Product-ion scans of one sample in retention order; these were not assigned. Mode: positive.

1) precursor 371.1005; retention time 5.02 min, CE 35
355.146 100.0

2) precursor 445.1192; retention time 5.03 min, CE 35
429.174 100.0
341.038 29.6
427.333 24.0
315.153 7.9
370.865 7.6
399.371 7.0
187.240 5.8
311.164 5.3
289.056 4.7
385.423 4.4
313.338 4.1

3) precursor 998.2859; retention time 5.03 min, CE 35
979.573 100.0
980.567 55.1
425.869 15.3
981.938 10.2
969.111 8.7
954.116 8.5
424.272 8.3
988.888 7.9
338.811 7.2
876.617 6.5
816.766 6.0
856.363 5.3
556.477 4.8
343.387 4.6
626.126 4.6
932.110 4.4
921.999 4.2
938.742 4.1
377.747 4.1

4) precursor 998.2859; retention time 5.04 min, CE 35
975.032 100.0
981.692 82.4
990.208 68.3
955.748 68.2
978.778 65.2
911.273 55.7
967.514 50.8
986.579 49.4
982.579 49.3
438.493 44.0
461.161 34.7
913.049 29.4
885.043 28.9
966.064 25.5
779.424 24.5
964.568 24.1
799.307 24.1
942.660 21.8
987.555 19.8
581.501 19.5
336.938 19.4
970.702 19.0

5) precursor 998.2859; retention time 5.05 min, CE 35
969.397 100.0
954.701 91.0
953.635 71.0
955.808 53.3
760.573 37.5
879.814 34.6
632.500 33.3
980.577 32.6
882.349 28.3
858.693 28.0
827.766 27.4
910.842 25.1
945.847 23.7
646.556 19.9
559.864 16.0
507.398 13.4
927.228 13.4
981.892 11.4
638.890 10.2
886.496 7.0

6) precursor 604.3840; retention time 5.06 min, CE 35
263.209 100.0
474.978 87.4
207.136 69.4
595.077 57.2
582.571 53.3
531.194 50.8
600.421 37.8
514.063 35.8
583.663 35.1
586.706 25.7
575.254 24.6
591.025 23.3
580.677 23.1
525.697 21.1
589.737 20.4
594.222 20.3
530.369 19.1
568.193 18.1
562.449 16.9
563.271 9.7
585.402 8.7
176.950 8.5

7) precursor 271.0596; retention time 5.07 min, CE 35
153.011 100.0
230.016 49.8
228.996 47.1
253.145 28.9
243.166 20.2
225.095 17.7
211.064 9.2
201.090 7.4
157.138 7.3
247.816 7.0
144.954 6.8
203.161 6.4
120.983 6.2
235.059 5.6
153.915 5.2
214.158 5.2
227.194 5.1
147.012 4.8
244.079 4.6
227.970 4.5
262.228 4.4
169.908 4.3

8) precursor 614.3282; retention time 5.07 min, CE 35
553.194 100.0
597.378 83.0
587.945 72.9
579.277 61.5
589.119 58.3
593.423 51.3
377.212 42.1
581.759 40.8
572.700 33.8
591.051 29.1
541.132 27.9
565.040 27.7
604.366 27.2
577.437 24.8
520.224 24.1
521.539 23.8
595.228 22.4
557.498 22.1
596.710 19.3
551.322 19.2
419.459 18.8
348.396 15.3

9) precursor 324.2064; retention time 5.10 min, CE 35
268.153 100.0

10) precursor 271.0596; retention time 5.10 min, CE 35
153.009 100.0
253.218 36.3
230.093 29.4
229.208 26.7
243.137 21.3
225.005 13.7
235.219 10.0
211.173 9.8
147.049 9.4
203.179 8.2
144.960 8.1
183.083 6.4
120.935 6.2
241.154 6.2
119.018 6.2
215.073 6.0
187.104 5.5
247.088 5.4
250.297 5.4
247.917 5.1
162.980 4.8
181.044 4.8

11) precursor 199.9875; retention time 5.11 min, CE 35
158.871 100.0

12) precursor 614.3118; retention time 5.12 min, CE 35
243.271 100.0
535.441 98.1
597.449 96.8
552.211 94.1
553.204 85.5
584.116 77.2
590.699 61.5
568.239 58.8
539.258 56.8
519.964 56.0
554.028 54.6
397.735 47.4
430.473 45.0
550.624 42.6
409.442 39.9
605.936 38.7
572.025 35.8
478.148 34.3
537.216 31.7
482.212 28.2
596.337 25.7
586.176 23.4

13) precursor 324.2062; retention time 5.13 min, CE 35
268.138 100.0

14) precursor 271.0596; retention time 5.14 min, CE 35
152.994 100.0
229.099 47.5
253.222 47.2
225.130 34.9
229.986 29.8
243.123 26.3
203.114 19.4
119.049 12.7
144.980 12.2
226.968 11.2
211.065 9.9
213.199 9.9
180.810 9.4
163.120 9.1
209.037 8.6
215.222 7.6
235.175 6.8
154.145 6.4
187.039 5.7
157.872 5.7
247.736 5.3
193.031 4.1

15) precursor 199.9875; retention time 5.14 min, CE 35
158.933 100.0

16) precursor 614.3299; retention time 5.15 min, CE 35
553.531 100.0
596.456 76.5
593.273 70.9
569.101 70.6
572.973 52.0
509.399 42.9
595.569 30.5
418.046 19.6
569.751 18.1
371.401 16.9
424.053 16.0
507.620 15.1
415.439 14.9
541.771 13.7
501.115 9.2
521.345 8.9
570.543 7.4
594.337 6.8
567.476 6.8
237.780 5.6

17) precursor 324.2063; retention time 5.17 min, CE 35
268.187 100.0

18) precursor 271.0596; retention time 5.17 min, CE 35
253.156 100.0
152.940 91.2
228.964 51.8
230.015 51.4
225.073 33.4
203.045 22.1
118.987 17.7
243.173 16.3
144.909 15.5
211.037 13.8
163.028 12.3
247.824 12.2
227.085 10.3
198.998 10.1
252.197 8.6
215.153 8.6
158.080 6.9
195.198 6.5
165.011 6.1
172.941 5.9
197.120 5.8
242.243 5.7

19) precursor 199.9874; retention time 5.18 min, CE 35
158.877 100.0

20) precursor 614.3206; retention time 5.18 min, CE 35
553.653 100.0
596.351 94.7
592.912 74.4
568.348 73.9
598.613 54.2
521.763 52.8
569.015 44.7
287.163 44.4
572.957 43.7
584.125 34.8
586.264 34.5
580.317 33.2
595.512 30.2
517.440 29.0
504.722 28.8
584.736 27.6
594.420 19.1
323.106 18.6
502.381 14.4
493.482 13.4
494.807 10.8
556.845 9.8

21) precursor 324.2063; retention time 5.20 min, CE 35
268.157 100.0

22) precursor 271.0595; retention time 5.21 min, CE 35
152.946 100.0
253.118 77.4
242.947 50.0
229.100 45.9
229.935 45.0
225.116 40.5
211.122 28.9
203.100 24.1
145.046 18.9
215.231 16.8
201.107 10.2
186.969 9.6
250.181 9.3
119.068 9.2
153.968 8.7
235.096 8.6
213.173 7.8
163.091 7.4
227.045 7.3
199.039 7.2
196.969 6.6
165.045 6.5

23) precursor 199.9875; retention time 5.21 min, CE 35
158.871 100.0

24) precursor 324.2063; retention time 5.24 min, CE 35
268.181 100.0

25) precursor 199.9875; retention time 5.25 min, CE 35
158.869 100.0

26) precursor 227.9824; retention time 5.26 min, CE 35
186.903 100.0

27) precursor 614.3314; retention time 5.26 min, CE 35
578.060 100.0
588.254 67.7
595.937 65.7
415.401 64.1
609.233 45.6
554.531 45.6
610.787 32.2
596.583 27.6
573.116 25.0
524.780 22.8
565.872 21.0
521.392 18.8
597.467 18.8
553.552 16.7
452.080 16.4
450.781 14.8
359.252 14.5
542.344 13.3
569.869 12.7
288.213 10.8
586.160 9.1
528.246 5.9

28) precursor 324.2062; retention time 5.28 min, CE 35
268.184 100.0

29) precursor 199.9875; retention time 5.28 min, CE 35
158.878 100.0

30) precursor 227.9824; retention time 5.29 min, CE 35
186.879 100.0

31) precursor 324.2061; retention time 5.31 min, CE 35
268.155 100.0

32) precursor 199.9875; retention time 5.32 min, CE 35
158.896 100.0

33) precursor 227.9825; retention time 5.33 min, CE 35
186.861 100.0

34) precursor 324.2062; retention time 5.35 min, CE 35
268.170 100.0

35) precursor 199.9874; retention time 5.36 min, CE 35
158.976 100.0

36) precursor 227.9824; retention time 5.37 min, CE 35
186.911 100.0

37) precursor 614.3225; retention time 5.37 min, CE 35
596.115 100.0
270.917 85.2
602.399 69.9
489.551 69.6
553.488 67.7
597.353 57.0
568.807 56.5
316.184 56.3
599.033 55.8
536.793 47.4
600.577 36.3
497.399 32.3
555.427 30.5
560.204 24.7
249.133 22.1
331.338 22.0
554.596 21.6
423.732 16.1
599.822 14.6
374.998 13.4

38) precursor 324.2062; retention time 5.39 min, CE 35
268.152 100.0

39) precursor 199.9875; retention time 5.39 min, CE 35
158.891 100.0

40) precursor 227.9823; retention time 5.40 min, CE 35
186.947 100.0

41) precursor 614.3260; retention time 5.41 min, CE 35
596.630 100.0
568.336 66.1
584.475 62.9
590.607 62.6
592.491 59.4
600.247 56.5
595.720 52.6
578.152 49.2
433.673 39.8
577.488 37.6
553.472 33.5
316.124 31.3
342.807 29.7
554.681 29.7
521.238 26.5
549.477 24.5
573.215 23.2
525.100 22.9
609.674 22.4
534.919 22.0
443.166 18.2
585.444 16.2

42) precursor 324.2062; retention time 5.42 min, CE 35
268.153 100.0

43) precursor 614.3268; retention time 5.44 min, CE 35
462.244 100.0
587.198 79.0
411.249 75.3
379.200 59.1
596.023 51.1
573.192 47.5
605.241 46.2
596.708 45.8
572.515 41.7
522.537 40.7
493.333 40.3
567.891 39.5
383.404 37.2
521.426 30.3
598.727 29.4
291.317 27.3
259.223 21.5
557.414 16.9
597.476 12.3

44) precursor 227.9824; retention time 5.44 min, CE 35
186.857 100.0

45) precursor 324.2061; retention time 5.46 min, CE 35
268.155 100.0

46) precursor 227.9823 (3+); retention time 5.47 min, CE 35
186.859 100.0

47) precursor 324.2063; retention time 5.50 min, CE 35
268.173 100.0

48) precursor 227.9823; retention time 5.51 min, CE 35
186.845 100.0

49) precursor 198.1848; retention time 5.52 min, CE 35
156.999 100.0
96.957 62.2
82.951 62.1
180.004 40.4
121.080 38.8
107.041 34.2
95.001 30.3
68.931 29.7
81.048 28.8
110.942 25.6
93.089 22.8
99.985 22.1
128.132 20.6
114.033 18.2
124.955 13.7
85.963 13.3
67.041 12.3
78.997 12.3
72.038 10.7
109.015 10.4
163.114 10.4
85.012 9.1

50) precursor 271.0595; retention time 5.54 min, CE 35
253.121 100.0
153.015 94.4
229.147 65.1
203.083 49.4
224.995 36.9
243.242 24.8
230.102 23.6
145.010 13.5
187.099 11.3
215.119 10.9
183.079 10.6
147.187 9.6
189.187 8.4
168.962 8.1
197.086 7.9
175.186 7.8
154.036 7.6
226.889 7.5
211.207 7.2
208.948 5.3
121.088 5.1
213.089 5.0

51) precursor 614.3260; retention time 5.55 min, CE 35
573.009 100.0
553.497 58.8
593.397 54.6
512.949 37.9
604.964 35.7
596.492 27.3
550.787 27.3
595.580 23.1
297.209 17.6
470.054 15.3
481.947 15.3
542.484 13.8
492.289 12.5
221.090 8.9
357.428 8.0
504.742 5.8
559.555 4.6

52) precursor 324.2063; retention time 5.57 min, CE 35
268.138 100.0

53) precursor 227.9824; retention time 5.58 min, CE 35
186.897 100.0

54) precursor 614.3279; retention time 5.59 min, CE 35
595.528 100.0
567.999 90.8
605.769 77.9
572.856 65.2
593.669 59.2
594.468 49.3
479.143 46.5
554.228 38.8
612.688 30.8
521.827 28.5
371.434 26.4
287.034 25.1
609.768 22.6
552.722 21.8
553.388 19.2
573.706 19.0
581.404 18.6
551.429 17.7
510.215 16.9
570.715 16.1
508.954 10.4
381.796 9.5

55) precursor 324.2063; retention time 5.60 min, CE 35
268.169 100.0

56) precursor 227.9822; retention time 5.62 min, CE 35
186.996 100.0

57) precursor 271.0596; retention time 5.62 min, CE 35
153.034 100.0
252.995 90.1
203.090 58.6
225.021 50.9
229.110 49.5
243.211 30.0
230.008 24.6
145.096 20.7
162.997 19.9
147.017 18.1
235.141 12.4
201.102 11.7
165.024 10.1
211.133 8.5
222.918 8.2
196.909 8.2
157.074 7.7
90.876 7.2
119.036 7.2
187.079 7.0
241.075 6.7
193.083 6.3

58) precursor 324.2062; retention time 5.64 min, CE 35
268.170 100.0

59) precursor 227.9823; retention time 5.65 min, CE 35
186.970 100.0

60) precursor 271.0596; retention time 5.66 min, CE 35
253.016 100.0
153.021 99.8
229.965 56.1
203.094 42.0
243.094 40.2
229.168 38.6
225.121 20.0
119.040 11.6
154.126 11.6
145.031 11.3
214.114 10.8
210.950 8.0
147.073 7.4
165.185 6.1
173.050 5.2
209.104 5.0
199.185 4.8
159.163 4.7
261.946 4.7
207.017 4.6
185.879 4.3

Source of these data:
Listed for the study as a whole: Petroselinum crispum, blank sample
MS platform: LTQ-FT (Thermo Fisher Scientific)
Sample: tissue: shoot; cultivar: Paramount; organism: Petroselinum crispum; treatment: cultivation shelf grown, 34S labeled
Study: LC-MS analysis of parsley
